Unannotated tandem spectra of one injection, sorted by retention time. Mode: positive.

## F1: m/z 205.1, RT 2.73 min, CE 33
mid: 148.9, 169.0, 188.1
high: 170.0, 186.2
top: 187.2

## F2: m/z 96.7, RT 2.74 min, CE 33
low: 69.0
top: 96.9

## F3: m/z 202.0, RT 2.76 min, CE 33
low: 184.0
mid: 154.2, 185.0
high: 155.2
top: 156.0

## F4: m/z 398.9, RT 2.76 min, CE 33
mid: 154.1
top: 199.9

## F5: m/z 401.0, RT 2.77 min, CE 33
low: 156.1
mid: 154.0, 155.0
high: 201.0, 201.9
top: 200.1

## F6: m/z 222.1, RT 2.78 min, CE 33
low: 68.2, 131.0, 154.5, 163.1, 169.9
mid: 83.8, 118.6, 122.9, 132.9, 148.0, 175.2, 176.2, 179.1, 185.9, 187.1, 189.1, 190.1, 193.1, 194.1, 195.1, 206.2, 207.2, 208.3
high: 165.1, 178.1, 203.1, 205.2
top: 204.1

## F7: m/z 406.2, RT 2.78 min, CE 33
mid: 375.2
top: 374.2

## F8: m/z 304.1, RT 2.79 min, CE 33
low: 223.0, 285.3
mid: 199.0, 225.0, 286.3
top: 287.0

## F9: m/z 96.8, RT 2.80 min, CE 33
top: 96.0, 96.9

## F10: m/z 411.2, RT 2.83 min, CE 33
mid: 203.1, 231.2, 249.0, 354.3
top: 353.4

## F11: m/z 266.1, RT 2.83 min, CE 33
low: 247.2, 248.3
mid: 86.9, 144.9, 163.0, 180.8, 249.1
top: 230.9

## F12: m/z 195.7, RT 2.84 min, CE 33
low: 177.9, 181.8
mid: 177.0
high: 163.2
top: 163.9

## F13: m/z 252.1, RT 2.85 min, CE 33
top: 235.0

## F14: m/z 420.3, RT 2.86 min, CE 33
low: 133.0, 157.0, 235.0, 276.5, 288.2, 384.8, 403.0
mid: 144.9, 163.0, 187.1, 205.1, 217.0, 222.8, 241.1, 253.0, 270.8, 277.2
high: 259.0
top: 295.0

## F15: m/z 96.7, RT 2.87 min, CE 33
top: 95.9, 96.9

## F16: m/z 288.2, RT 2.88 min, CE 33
mid: 161.0, 180.0, 217.1, 235.0
top: 252.9, 270.8

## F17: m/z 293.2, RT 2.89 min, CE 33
mid: 84.1, 149.1, 163.2, 181.0, 205.9, 209.1, 219.0, 229.9, 243.0, 247.0, 248.3, 257.3, 261.1, 262.3, 265.1, 265.9, 283.2
high: 223.6, 231.0, 250.6, 256.4, 276.0
top: 144.0, 238.9, 249.2, 259.9, 274.1, 275.0

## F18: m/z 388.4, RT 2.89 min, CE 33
top: 371.3

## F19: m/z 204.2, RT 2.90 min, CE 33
mid: 185.2, 186.3
top: 187.0

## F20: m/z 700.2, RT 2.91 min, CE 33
low: 271.3, 358.1, 406.4
mid: 205.0, 291.2, 323.3, 359.1, 519.9, 520.7
top: 235.0, 341.3

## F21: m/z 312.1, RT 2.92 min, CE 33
low: 293.7
mid: 162.9
top: 295.0

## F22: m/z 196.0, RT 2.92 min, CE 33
low: 177.1, 178.1
mid: 163.0
top: 163.9

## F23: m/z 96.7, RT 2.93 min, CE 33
top: 95.9, 96.9

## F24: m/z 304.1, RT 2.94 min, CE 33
mid: 199.0
top: 286.8

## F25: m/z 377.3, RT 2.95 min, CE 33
low: 360.3
mid: 244.2, 359.2
top: 243.1

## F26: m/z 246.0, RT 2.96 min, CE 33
mid: 199.3, 229.0
top: 200.0

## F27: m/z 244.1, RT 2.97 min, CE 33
mid: 199.1, 226.9
top: 198.1

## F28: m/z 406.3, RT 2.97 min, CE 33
mid: 375.2
top: 374.2

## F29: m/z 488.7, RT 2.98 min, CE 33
low: 199.1, 200.1
mid: 198.1, 245.0
high: 246.0
top: 244.0

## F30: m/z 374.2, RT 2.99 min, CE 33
low: 203.0, 254.3, 276.2, 317.3, 327.5, 328.4, 342.4, 355.5, 359.0
mid: 213.0, 244.0, 245.3, 246.1, 329.3, 341.2, 343.0, 356.3, 357.3, 358.1, 360.9
high: 185.0
top: 212.1

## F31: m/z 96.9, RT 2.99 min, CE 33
high: 96.0
top: 96.9

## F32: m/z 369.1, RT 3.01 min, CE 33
low: 129.9, 172.1, 351.9
top: 190.0

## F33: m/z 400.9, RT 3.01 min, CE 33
low: 285.4, 350.4, 369.1, 381.0
mid: 343.3, 351.3, 357.3, 382.3, 383.3, 391.5
high: 174.1, 190.1
top: 352.0

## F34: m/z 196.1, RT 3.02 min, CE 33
low: 151.2
mid: 150.1
high: 163.9, 179.0
top: 177.9

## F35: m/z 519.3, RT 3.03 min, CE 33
mid: 329.3, 487.4
high: 204.1
top: 357.2

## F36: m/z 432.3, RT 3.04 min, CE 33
low: 216.2, 269.3
mid: 234.1, 252.1, 270.3
top: 415.3

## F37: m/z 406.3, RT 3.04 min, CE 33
low: 151.1, 167.1, 226.6, 389.1
mid: 375.3
high: 227.2
top: 209.1, 374.2

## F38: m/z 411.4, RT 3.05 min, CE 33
low: 257.0, 322.1, 361.4, 375.3
mid: 175.1, 185.1, 204.1, 231.2, 250.4, 291.4, 321.2, 328.3, 351.3, 353.2, 354.5, 356.1, 378.3, 379.6, 394.3
high: 201.2, 249.1, 327.3
top: 203.0, 355.2, 393.3

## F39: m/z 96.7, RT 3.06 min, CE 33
low: 68.0
top: 97.0

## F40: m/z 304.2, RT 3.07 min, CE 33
mid: 199.1, 285.7
top: 286.9

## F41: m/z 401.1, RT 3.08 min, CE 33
low: 343.3, 350.5, 383.3
mid: 174.1, 239.1, 351.3
high: 190.0
top: 351.9

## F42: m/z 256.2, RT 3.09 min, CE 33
low: 175.0, 212.1
mid: 198.3, 200.1, 209.1, 210.1
top: 199.2

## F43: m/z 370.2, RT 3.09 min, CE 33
mid: 177.0, 190.0, 327.4, 351.9
high: 352.8
top: 335.3

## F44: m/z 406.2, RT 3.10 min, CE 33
mid: 375.3
top: 374.3

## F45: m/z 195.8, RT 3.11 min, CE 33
low: 178.0
mid: 163.3, 177.1, 181.6
top: 164.0

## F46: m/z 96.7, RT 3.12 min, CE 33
top: 96.0, 97.0

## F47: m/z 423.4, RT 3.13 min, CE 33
mid: 262.2
top: 261.1

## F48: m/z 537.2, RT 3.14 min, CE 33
low: 301.2, 503.1, 505.2, 520.1
mid: 281.2, 357.2
high: 343.1, 375.2
top: 519.1

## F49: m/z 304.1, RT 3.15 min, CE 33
mid: 199.0
top: 286.8

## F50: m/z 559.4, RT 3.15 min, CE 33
low: 483.4, 485.5
mid: 528.4, 541.4
top: 527.5

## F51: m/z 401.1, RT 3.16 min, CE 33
low: 381.9, 382.6, 384.2, 385.6
mid: 173.9, 238.3, 239.2, 295.1, 351.2, 357.3, 383.3
high: 190.1, 269.1
top: 351.9

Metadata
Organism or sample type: Nicotiana tabacum
Material: leaf
Strain: White Burley
Method: LC-MS positive ion mode, Thermo LTQ
Data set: M-CMV infected Nicotiana tabacum
Repository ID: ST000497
